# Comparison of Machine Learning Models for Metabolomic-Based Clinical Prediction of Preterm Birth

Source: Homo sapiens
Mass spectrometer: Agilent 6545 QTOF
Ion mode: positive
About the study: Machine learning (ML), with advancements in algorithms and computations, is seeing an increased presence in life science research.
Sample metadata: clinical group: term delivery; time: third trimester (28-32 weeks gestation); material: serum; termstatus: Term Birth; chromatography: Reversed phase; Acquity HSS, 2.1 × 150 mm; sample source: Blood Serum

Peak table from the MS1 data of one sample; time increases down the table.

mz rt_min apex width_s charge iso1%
894.515 4.86 4.2e2 23 - -
172.133 4.86 4.2e2 8 - -
273.129 4.86 4.0e2 6 - -
844.490 4.86 4.0e2 25 - -
613.375 4.86 3.6e2 2 - -
226.113 4.86 3.5e2 2 - -
480.265 4.86 3.3e2 4 - -
207.099 4.87 1.7e3 4 - -
997.579 4.87 7.8e2 12 2 67
516.826 4.87 7.2e2 15 - -
887.516 4.87 4.0e2 19 - -
893.017 4.87 4.0e2 13 2 143
109.101 4.87 3.9e2 6 - -
295.151 4.87 3.4e2 2 - -
461.293 4.87 7.6e2 13 - -
942.547 4.87 6.7e2 14 - -
98.044 4.87 4.5e2 3 - -
957.573 4.88 1.7e3 17 - -
124.534 4.88 4.9e2 4 - -
472.785 4.88 4.3e2 8 - -
347.159 4.88 4.1e2 2 - -
497.272 4.88 3.8e2 3 - -
769.448 4.88 3.4e2 13 - -
958.056 4.88 3.3e2 9 - -
229.104 4.88 2.1e3 6 - -
372.225 4.88 9.4e2 3 - -
997.078 4.88 6.0e2 12 - -
949.052 4.88 4.7e2 11 - -
754.939 4.88 3.3e2 6 - -
317.156 4.89 6.7e2 10 - -
810.474 4.89 3.7e2 12 - -
998.581 4.89 3.5e2 13 - -
713.409 4.89 3.4e2 12 - -
847.508 4.89 1.0e3 18 - -
140.107 4.90 1.6e3 3 - -
181.084 4.90 1.2e3 7 - -
153.055 4.90 1.1e3 3 - -
703.413 4.90 7.1e2 12 - -
315.134 4.90 4.4e2 2 - -
601.350 4.90 4.1e2 19 - -
162.089 4.90 9.4e2 4 - -
527.817 4.90 5.5e2 17 - -
900.529 4.90 5.4e2 24 - -
572.862 4.90 4.1e2 11 - -
182.088 4.91 4.4e2 6 - -
227.088 4.91 4.0e2 5 - -
956.555 4.91 3.7e2 15 - -
481.276 4.91 3.5e2 3 - -
483.286 4.92 9.8e2 3 - -
809.972 4.92 5.7e2 13 - -
167.107 4.92 4.5e2 7 - -
704.416 4.92 4.1e2 10 - -
594.844 4.92 1.1e3 16 2 44
583.351 4.92 5.0e2 15 - -
948.550 4.92 4.3e2 17 - -
545.817 4.92 3.5e2 14 - -
221.078 4.93 1.8e3 3 - -
279.120 4.93 4.2e2 6 - -
517.328 4.93 3.6e2 11 - -
650.380 4.93 1.2e3 16 - -
199.094 4.94 2.1e3 3 - -
340.177 4.94 9.5e2 3 2 37
899.533 4.94 7.6e2 16 - -
199.131 4.94 5.5e2 4 - -
657.378 4.94 5.0e2 6 1 64
638.885 4.94 3.8e2 10 2 119
628.395 4.94 3.7e2 10 - -
594.344 4.94 1.6e3 15 - -
706.414 4.94 7.1e2 15 - -
865.005 4.94 5.5e2 10 2 109
636.371 4.94 5.4e2 18 - -
128.547 4.94 4.6e2 2 - -
271.151 4.94 3.9e2 4 - -
329.185 4.94 3.4e2 3 - -
921.039 4.95 5.3e2 11 - -
435.219 4.95 4.1e2 4 - -
131.001 4.95 3.9e2 4 - -
712.921 4.95 3.3e2 17 2 95
329.156 4.95 1.2e3 4 - -
572.360 4.95 4.9e2 15 - -
627.894 4.95 4.1e2 13 - -
383.195 4.95 3.6e2 2 - -
749.449 4.95 3.5e2 15 - -
256.123 4.95 3.5e2 3 - -
169.086 4.96 1.1e3 4 - -
288.033 4.96 8.3e2 4 - -
178.087 4.96 5.5e2 3 - -
976.572 4.96 4.9e2 13 2 68
238.143 4.96 4.8e2 3 - -
649.877 4.97 1.4e3 16 1 36
490.321 4.97 1.1e3 4 - -
920.538 4.97 5.9e2 13 - -
124.534 4.97 5.4e2 3 - -
109.064 4.97 1.3e3 4 - -
265.104 4.97 8.5e2 5 - -
359.166 4.97 6.6e2 3 - -
183.101 4.97 5.5e2 5 - -
880.516 4.97 3.8e2 18 - -
694.418 4.97 3.6e2 12 - -
121.088 4.97 3.5e2 2 - -
140.094 4.98 1.8e3 3 - -
705.912 4.98 1.3e3 14 - -
802.478 4.98 4.5e2 23 - -
760.945 4.98 1.4e3 14 - -
263.125 4.98 5.1e2 2 - -
566.330 4.98 4.0e2 3 - -
207.063 4.98 3.3e2 2 - -
601.852 4.98 3.2e2 2 - -
210.111 4.99 4.4e2 3 - -
165.089 4.99 1.2e3 4 - -
465.265 4.99 1.0e3 6 - -
211.131 5.00 5.3e2 6 - -
921.540 5.00 4.0e2 9 - -
815.483 5.00 3.9e2 12 - -
976.073 5.00 3.7e2 10 - -
271.115 5.00 1.3e3 6 - -
767.952 5.00 4.9e2 17 - -
196.094 5.01 6.4e2 4 - -
179.065 5.01 6.4e2 4 - -
281.099 5.01 5.5e2 4 - -
656.884 5.01 3.9e2 14 - -
311.145 5.01 3.7e2 10 - -
705.412 5.02 1.7e3 14 - -
175.073 5.02 9.5e2 4 - -
814.481 5.02 5.6e2 13 - -
925.547 5.02 5.3e2 19 - -
762.449 5.02 3.9e2 15 - -
816.480 5.02 1.7e3 13 1 49
372.225 5.02 7.4e2 3 - -
223.130 5.02 4.4e2 6 - -
654.381 5.02 3.4e2 11 - -
761.447 5.03 1.4e3 14 2 50
219.062 5.03 6.1e2 4 - -
138.530 5.03 5.3e2 3 - -
213.110 5.03 5.3e2 9 - -
712.418 5.03 4.8e2 15 - -
222.117 5.03 4.5e2 2 - -
362.190 5.03 8.4e2 3 - -
768.453 5.03 4.5e2 18 - -
824.483 5.03 4.5e2 17 - -
131.001 5.03 3.9e2 4 - -
105.033 5.04 8.0e2 4 - -
691.412 5.04 4.9e2 23 - -
955.557 5.04 4.0e2 15 1 74
153.091 5.04 1.7e3 4 - -
984.083 5.04 7.1e2 13 - -
188.128 5.04 5.9e2 3 - -
747.438 5.04 4.6e2 23 - -
260.038 5.04 3.3e2 2 - -
125.541 5.05 1.0e3 2 - -
171.101 5.05 7.9e2 8 - -
297.130 5.05 3.9e2 6 - -
943.989 5.05 3.4e2 25 - -
257.099 5.05 1.1e3 3 - -
823.485 5.05 6.8e2 15 - -
114.091 5.05 5.7e2 4 - -
683.426 5.05 4.0e2 10 - -
872.013 5.06 1.3e3 12 1 59
215.127 5.06 7.3e2 4 - -
299.142 5.06 4.0e2 12 - -
247.093 5.06 1.7e3 3 - -
219.099 5.07 1.3e3 4 - -
927.548 5.07 1.3e3 13 1 70
816.980 5.07 1.3e3 14 1 23
392.232 5.07 6.7e2 7 - -
594.356 5.07 5.1e2 2 - -
873.516 5.07 4.7e2 15 - -
249.109 5.08 1.4e3 5 - -
983.582 5.08 1.2e3 13 1 42
149.552 5.08 8.3e2 3 - -
534.346 5.08 5.1e2 3 - -
929.050 5.08 3.7e2 12 - -
991.583 5.08 3.5e2 18 - -
263.086 5.09 6.2e2 3 - -
201.112 5.09 5.2e2 4 - -
879.019 5.09 4.5e2 15 - -
244.107 5.09 4.0e2 3 - -
872.515 5.09 1.5e3 13 - -
361.182 5.09 6.5e2 9 - -
823.987 5.09 4.4e2 15 - -
935.549 5.09 4.3e2 21 - -
386.274 5.09 3.4e2 2 - -
177.088 5.10 1.7e3 3 - -
983.080 5.10 9.6e2 13 - -
509.291 5.10 6.4e2 5 - -
159.536 5.10 5.5e2 2 - -
336.140 5.10 4.4e2 5 - -
991.085 5.10 4.0e2 18 - -
928.048 5.10 1.4e3 12 - -
279.083 5.10 8.2e2 4 - -
199.131 5.10 5.8e2 3 - -
880.016 5.10 3.8e2 15 - -
124.557 5.11 7.7e2 6 - -
150.089 5.11 4.4e2 4 - -
145.070 5.11 2.1e3 6 - -
287.146 5.11 1.1e3 21 - -
232.985 5.11 6.0e2 6 - -
935.054 5.11 4.3e2 15 1 57
283.114 5.11 3.7e2 2 - -
189.089 5.12 1.6e3 4 - -
125.096 5.12 6.7e2 4 - -
384.204 5.12 5.8e2 3 - -
990.587 5.12 5.2e2 18 - -
145.572 5.12 4.1e2 2 - -
858.505 5.12 3.8e2 19 - -
483.292 5.15 7.1e2 3 - -
594.360 5.15 5.8e2 4 - -
879.520 5.15 5.0e2 17 - -
934.552 5.15 4.6e2 17 - -
300.216 5.16 8.1e2 3 - -
112.967 5.16 3.4e2 18 - -
251.088 5.16 1.8e3 3 - -
283.114 5.16 5.0e2 2 - -
885.521 5.16 4.4e2 16 - -
913.543 5.16 3.3e2 17 - -
157.133 5.18 5.8e2 3 - -
266.003 5.18 4.8e2 2 - -
123.081 5.18 3.7e2 3 - -
191.067 5.18 3.4e2 2 - -
269.099 5.19 1.6e3 3 - -
990.087 5.19 3.8e2 11 - -
583.328 5.20 9.3e2 3 - -
405.208 5.20 6.9e2 8 - -
406.215 5.20 6.2e2 4 - -
164.104 5.20 8.6e2 4 - -
131.085 5.20 5.0e2 3 - -
240.121 5.21 8.4e2 3 - -
150.090 5.21 6.7e2 4 - -
203.094 5.21 4.2e2 3 - -
969.570 5.21 3.3e2 18 - -
210.111 5.21 5.7e2 4 - -
245.117 5.21 4.4e2 4 - -
553.318 5.21 4.1e2 5 - -
267.156 5.21 3.9e2 4 - -
222.149 5.22 4.8e2 4 - -
996.588 5.22 4.1e2 14 - -
209.078 5.22 3.7e2 9 - -
922.879 5.23 3.8e2 7 - -
263.125 5.23 9.0e2 4 - -
167.106 5.23 5.0e2 11 - -
268.072 5.23 3.7e2 2 - -
317.192 5.24 1.6e3 9 1 17
594.360 5.24 3.7e2 2 - -
217.107 5.25 6.3e2 3 - -
312.144 5.25 4.9e2 4 - -
194.117 5.25 5.3e2 4 - -
135.080 5.25 3.9e2 6 - -
283.151 5.25 3.8e2 3 - -
209.114 5.26 1.5e3 13 - -
207.159 5.26 1.2e3 11 - -
91.006 5.26 4.2e2 35 - -
266.174 5.26 3.7e2 2 - -
283.114 5.26 2.0e3 4 - -
291.111 5.26 1.9e3 9 - -
123.057 5.26 9.5e2 6 - -
316.172 5.26 9.5e2 5 - -
670.994 5.26 4.5e2 3 - -
959.566 5.26 4.2e2 14 - -
211.132 5.26 3.6e2 9 - -
671.662 5.26 3.3e2 2 - -
299.182 5.27 8.7e2 6 - -
252.095 5.27 3.7e2 2 - -
243.120 5.27 7.0e2 8 - -
428.230 5.27 4.6e2 3 - -
119.960 5.27 3.3e2 16 - -
222.110 5.28 9.1e2 4 - -
671.328 5.28 5.6e2 3 - -
297.130 5.29 1.3e3 4 - -
295.151 5.29 1.2e3 12 - -
386.240 5.29 7.8e2 5 - -
325.170 5.29 3.9e2 2 - -
279.120 5.29 1.5e3 6 - -
321.130 5.29 8.0e2 12 - -
186.149 5.29 6.6e2 7 - -
208.130 5.30 2.2e3 5 - -
497.308 5.30 5.6e2 9 - -
231.158 5.30 1.9e3 3 - -
206.115 5.31 1.3e3 4 - -
144.061 5.31 6.1e2 3 - -
329.156 5.32 9.2e2 8 - -
344.175 5.32 4.4e2 6 - -
331.171 5.32 3.9e2 12 - -
287.124 5.33 3.4e2 2 - -
111.968 5.33 3.3e2 14 - -
479.281 5.34 1.8e3 7 1 22
450.241 5.34 4.0e2 3 - -
223.093 5.34 1.2e3 9 - -
449.234 5.34 5.2e2 5 - -
97.007 5.34 3.9e2 7 - -
267.156 5.35 1.0e3 4 - -
245.114 5.35 7.6e2 4 - -
327.176 5.35 4.6e2 11 - -
91.006 5.36 3.7e2 16 - -
228.128 5.36 3.3e2 5 - -
325.125 5.37 1.3e3 4 - -
281.135 5.37 7.1e2 18 - -
608.376 5.37 3.3e2 4 - -
163.073 5.38 7.2e2 3 - -
215.065 5.39 2.2e3 9 - -
265.104 5.39 5.0e2 20 - -
82.021 5.39 3.8e2 4 - -
275.088 5.39 3.8e2 4 - -
141.091 5.39 3.3e2 2 - -
235.130 5.39 3.4e2 2 - -
209.048 5.40 1.1e3 8 - -
232.131 5.40 3.5e2 2 - -
235.094 5.40 3.4e2 3 - -
218.211 5.40 1.6e3 3 - -
153.091 5.40 8.9e2 12 - -
311.146 5.40 4.8e2 10 - -
142.976 5.40 3.5e2 19 - -
125.541 5.41 1.4e3 12 - -
289.143 5.41 3.6e2 3 - -
207.099 5.42 2.0e3 4 - -
197.117 5.42 1.4e3 4 - -
112.084 5.42 5.3e2 9 - -
179.106 5.42 4.0e2 7 - -
272.185 5.42 9.3e2 3 - -
638.723 5.43 1.5e3 3 2 61
630.740 5.43 8.2e2 3 2 56
369.151 5.43 6.2e2 3 - -
213.121 5.43 5.7e2 3 - -
646.709 5.43 4.3e2 2 - -
619.750 5.43 1.3e3 4 2 61
197.078 5.43 1.2e3 4 - -
80.993 5.43 3.3e2 11 - -
127.539 5.44 4.5e2 2 - -
183.101 5.45 3.5e2 3 - -
247.087 5.45 9.4e2 4 - -
107.070 5.45 6.1e2 4 - -
101.043 5.45 5.0e2 4 - -
523.307 5.46 1.0e3 7 - -
121.557 5.46 5.3e2 4 - -
373.182 5.46 1.1e3 3 - -
221.078 5.46 9.9e2 4 - -
425.300 5.47 1.2e3 3 - -
241.104 5.47 8.8e2 4 - -
183.082 5.47 5.2e2 4 - -
493.261 5.47 3.5e2 7 - -
223.169 5.48 6.7e2 3 - -
283.114 5.48 4.9e2 7 - -
241.204 5.49 6.2e2 3 - -
386.241 5.49 4.8e2 2 - -
182.190 5.49 3.6e2 3 - -
287.146 5.50 1.9e3 3 - -
279.120 5.50 1.6e3 7 - -
213.050 5.50 4.5e2 3 - -
343.172 5.50 1.5e3 5 - -
123.081 5.50 1.3e3 4 - -
125.096 5.50 7.8e2 5 - -
249.041 5.50 3.5e2 3 - -
403.169 5.50 3.3e2 2 - -
273.168 5.51 1.5e3 3 - -
155.060 5.51 7.6e2 5 - -
255.057 5.51 7.1e2 4 - -
255.157 5.51 5.3e2 2 - -
214.143 5.51 4.9e2 3 - -
268.085 5.51 4.6e2 4 - -
415.163 5.51 1.9e3 2 1 18
421.180 5.51 1.2e3 2 - -
139.006 5.51 8.3e2 4 - -
135.048 5.51 8.3e2 4 - -
243.031 5.51 6.4e2 3 - -
283.050 5.51 6.0e2 3 - -
160.057 5.51 5.3e2 4 - -
251.087 5.51 5.1e2 5 - -
245.070 5.52 1.0e3 4 - -
157.017 5.52 6.4e2 4 - -
180.033 5.52 6.4e2 4 - -
431.135 5.52 5.6e2 2 - -
273.064 5.52 5.1e2 4 - -
437.145 5.52 4.4e2 2 - -
189.113 5.52 4.5e2 2 - -
123.091 5.52 4.3e2 24 - -
277.102 5.53 9.1e2 4 - -
263.125 5.53 4.8e2 28 - -
233.138 5.53 6.8e2 3 - -
215.127 5.54 1.2e3 4 - -
375.197 5.54 3.7e2 8 - -
567.333 5.55 8.2e2 6 - -
299.182 5.55 5.9e2 14 - -
156.560 5.55 6.6e2 3 - -
291.119 5.55 4.8e2 24 - -
90.507 5.56 1.4e3 193 - -
225.146 5.56 8.9e2 4 - -
327.177 5.56 3.6e2 6 - -
295.115 5.56 3.3e2 2 - -
297.130 5.57 3.5e2 7 - -
111.968 5.57 3.4e2 7 - -
309.130 5.57 4.0e2 11 - -
325.161 5.57 3.6e2 10 - -
267.120 5.58 1.3e3 14 - -
179.002 5.58 1.0e3 3 - -
217.989 5.58 9.9e2 4 - -
234.992 5.58 5.2e2 3 - -
235.154 5.58 1.5e3 6 - -
283.151 5.58 1.2e3 9 - -
160.991 5.58 7.0e2 3 - -
277.141 5.58 5.1e2 18 - -
206.996 5.58 4.1e2 2 - -
